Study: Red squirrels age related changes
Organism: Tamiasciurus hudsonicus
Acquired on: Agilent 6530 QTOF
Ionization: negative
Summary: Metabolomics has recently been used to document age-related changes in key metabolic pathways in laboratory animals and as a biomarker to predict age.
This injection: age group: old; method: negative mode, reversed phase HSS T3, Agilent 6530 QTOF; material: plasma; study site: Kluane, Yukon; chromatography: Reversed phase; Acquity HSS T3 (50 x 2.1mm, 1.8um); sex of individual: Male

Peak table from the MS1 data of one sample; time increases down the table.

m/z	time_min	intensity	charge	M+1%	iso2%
190.054	4.18	7.6e3	1	11	8
316.951	4.20	1.9e3	-	-	-
219.123	4.24	5.0e3	1	16	-
179.043	4.26	3.8e3	-	-	-
131.071	4.27	2.7e3	-	-	-
247.028	4.29	3.2e3	-	-	-
222.077	4.33	5.6e3	1	15	-
337.054	4.35	7.2e3	1	19	-
327.016	4.35	4.0e3	-	-	-
539.141	4.35	2.9e3	1	28	-
305.042	4.35	2.3e3	-	-	-
158.082	4.38	4.5e3	1	12	-
416.183	4.40	1.9e3	1	29	-
143.070	4.42	2.0e3	-	-	-
187.060	4.42	4.5e3	-	-	-
411.038	4.44	2.7e3	1	20	-
295.046	4.46	3.1e3	-	-	-
281.100	4.47	4.8e3	-	-	-
289.897	4.47	2.2e3	-	-	-
233.102	4.47	1.7e3	-	-	-
291.893	4.47	2.2e3	-	-	-
326.988	4.48	1.7e3	-	-	-
187.014	4.49	5.0e3	1	10	38
145.043	4.49	2.8e3	-	-	-
179.044	4.50	3.3e3	-	-	-
171.066	4.52	2.4e3	-	-	-
300.019	4.54	3.2e3	1	17	-
205.839	4.57	2.2e3	-	-	-
207.836	4.59	1.9e3	-	-	-
672.171	4.69	1.8e3	1	42	-
259.129	4.72	4.3e3	-	-	-
144.030	4.72	2.7e3	-	-	-
131.071	4.73	6.0e3	-	-	-
349.095	4.75	2.7e3	-	-	-
203.003	4.76	2.2e3	-	-	-
219.124	4.77	8.7e3	-	-	-
138.056	4.77	4.2e3	-	-	-
182.045	4.77	3.2e3	-	-	-
109.066	4.79	2.4e3	-	-	-
163.040	4.79	1.7e3	-	-	-
249.088	4.81	3.0e3	-	-	-
162.839	4.82	7.5e3	-	-	-
245.004	4.84	4.3e3	-	-	-
158.082	4.84	2.3e3	-	-	-
259.816	4.85	2.4e3	-	-	-
197.043	4.86	1.1e4	-	-	-
255.822	4.87	6.1e3	-	-	-
281.100	4.87	5.7e3	1	15	-
289.897	4.87	3.6e3	-	-	-
187.014	4.87	3.5e3	1	10	-
444.037	4.87	2.0e3	-	-	-
257.819	4.87	6.6e3	-	-	-
291.894	4.87	3.2e3	-	-	-
531.136	4.88	2.0e3	-	-	-
308.114	4.90	6.9e3	1	23	-
238.007	4.91	3.2e3	1	15	-
398.904	4.91	2.0e3	1	24	-
308.008	4.91	2.0e3	-	-	-
303.923	4.92	2.6e3	-	-	-
437.051	4.92	1.7e3	-	-	-
197.808	4.92	7.8e3	-	-	-
195.811	4.92	6.5e3	-	-	-
199.804	4.92	3.5e3	-	-	-
580.131	4.92	2.1e3	1	41	-
179.174	4.92	1.9e3	-	-	-
236.009	4.93	9.7e3	-	-	-
134.061	4.93	7.0e3	1	13	-
557.260	4.93	6.2e3	1	28	8
342.887	4.93	4.5e3	1	20	17
189.076	4.94	2.5e3	-	-	-
308.010	4.94	2.2e3	1	16	-
175.094	4.97	2.1e3	-	-	-
160.842	4.98	9.0e3	1	5	-
164.835	4.98	3.0e3	-	-	-
245.011	4.99	2.2e3	-	-	-
175.060	5.02	2.2e3	-	-	-
369.083	5.02	5.4e3	1	18	-
238.072	5.02	1.8e3	-	-	-
343.103	5.05	1.8e3	-	-	-
121.030	5.07	3.6e3	-	-	-
180.973	5.07	1.8e3	-	-	-
219.123	5.16	1.9e3	-	-	-
293.114	5.17	5.3e3	1	19	-
377.050	5.18	3.4e3	1	22	-
257.072	5.27	1.9e3	-	-	-
207.837	5.30	1.8e3	-	-	-
207.051	5.32	1.8e3	-	-	-
275.008	5.34	3.5e3	1	11	-
261.103	5.35	6.6e3	1	20	14
340.996	5.35	2.4e3	-	-	-
165.019	5.36	1.1e4	-	-	-
259.109	5.36	4.6e3	1	24	-
555.245	5.37	5.7e3	1	25	10
175.097	5.42	1.0e4	1	11	-
262.910	5.44	3.8e3	-	-	-
261.902	5.44	3.2e3	-	-	-
297.064	5.45	7.8e3	1	13	-
197.010	5.45	3.4e3	-	-	-
264.908	5.45	2.5e3	-	-	-
263.902	5.45	2.2e3	-	-	-
194.996	5.46	8.4e3	-	-	-
266.995	5.46	3.0e3	1	18	-
359.036	5.46	1.8e3	-	-	-
131.071	5.47	6.2e3	1	8	-
163.040	5.49	1.9e3	-	-	-
203.092	5.53	3.8e3	-	-	-
187.007	5.57	3.8e3	-	-	-
480.146	5.60	1.7e3	-	-	-
355.068	5.62	1.9e3	-	-	-
59.015	5.63	4.4e3	-	-	-
189.029	5.64	3.0e3	-	-	-
369.084	5.64	1.9e3	-	-	-
199.058	5.65	7.8e3	1	8	-
341.088	5.65	6.3e3	1	21	-
606.231	5.65	3.0e3	1	32	-
477.161	5.66	3.4e3	1	19	-
467.133	5.67	8.1e3	1	22	33
431.156	5.67	7.4e3	1	17	-
265.074	5.72	2.1e3	-	-	-
336.072	5.73	2.3e3	-	-	-
260.054	5.75	3.1e3	-	-	-
367.065	5.76	2.3e3	1	20	-
151.039	5.79	3.6e3	1	12	-
250.071	5.84	6.1e3	1	18	-
181.048	5.86	2.7e3	-	-	-
121.030	5.90	2.4e3	-	-	-
233.008	5.92	2.4e3	-	-	-
188.092	5.93	1.8e3	-	-	-
189.113	5.98	4.4e3	1	17	-
170.082	6.10	2.5e3	-	-	-
197.042	6.11	1.9e3	-	-	-
289.166	6.17	3.0e3	1	21	-
366.123	6.18	4.3e3	1	20	-
457.154	6.19	1.9e3	-	-	-
305.118	6.22	2.7e3	1	20	-
315.145	6.22	2.3e3	-	-	-
230.995	6.26	2.0e3	-	-	-
222.078	6.27	1.7e3	-	-	-
164.928	6.29	1.8e3	-	-	-
131.071	6.31	1.3e4	-	-	-
784.151	6.31	2.2e3	-	-	-
140.986	6.32	3.5e3	-	-	-
265.074	6.32	1.8e3	-	-	-
215.031	6.32	1.8e3	-	-	-
289.165	6.33	3.5e3	1	19	-
259.118	6.38	2.7e3	-	-	-
299.077	6.40	8.1e3	-	-	-
135.045	6.41	1.9e3	-	-	-
231.077	6.44	1.2e4	1	13	-
429.118	6.47	2.2e3	-	-	-
158.116	6.49	2.4e3	-	-	-
397.106	6.50	3.6e3	1	24	44
352.144	6.52	2.1e3	1	19	-
185.082	6.54	2.0e3	-	-	-
199.057	6.56	1.9e3	-	-	-
190.050	6.58	1.9e3	-	-	-
250.086	6.60	3.5e3	-	-	-
369.083	6.61	5.0e3	1	23	-
317.076	6.61	1.9e3	-	-	-
290.927	6.65	2.0e3	-	-	-
233.043	6.66	1.1e4	1	9	-
59.015	6.66	4.3e3	-	-	-
353.101	6.66	4.2e3	1	22	-
245.139	6.66	1.9e3	-	-	-
225.012	6.66	1.7e3	-	-	-
223.014	6.67	5.5e3	-	-	-
289.919	6.67	2.3e3	-	-	-
241.076	6.71	3.4e3	-	-	-
381.111	6.73	4.9e3	1	24	43
413.122	6.73	4.3e3	1	20	-
283.133	6.74	5.7e3	1	22	-
239.144	6.74	2.2e3	1	20	-
403.094	6.74	1.9e3	1	32	40
445.173	6.75	3.1e3	1	24	-
134.865	6.75	2.0e3	-	-	-
241.117	6.82	7.5e3	1	18	-
480.191	6.83	2.3e3	1	35	37
273.093	6.85	2.4e3	-	-	-
192.066	6.88	2.4e3	-	-	-
289.165	6.88	2.8e3	1	20	-
172.098	6.98	5.7e3	-	-	-
259.118	7.02	3.6e3	1	17	-
163.040	7.04	1.2e4	1	11	-
215.033	7.04	1.7e3	-	-	-
207.012	7.07	3.8e3	-	-	-
289.166	7.07	2.9e3	-	-	-
207.050	7.08	2.0e3	-	-	-
174.956	7.11	6.0e3	-	-	-
200.009	7.17	3.7e3	-	-	-
413.173	7.18	2.7e3	1	23	43
423.201	7.18	2.2e3	1	27	-
143.071	7.19	5.2e3	1	9	-
138.020	7.19	1.7e3	-	-	-
535.182	7.21	4.0e3	1	36	10
206.082	7.23	3.1e3	-	-	-
223.014	7.23	2.3e3	-	-	-
331.119	7.23	1.9e3	1	27	-
233.043	7.24	6.2e3	1	13	-
241.107	7.25	3.3e3	-	-	-
214.107	7.27	1.8e3	-	-	-
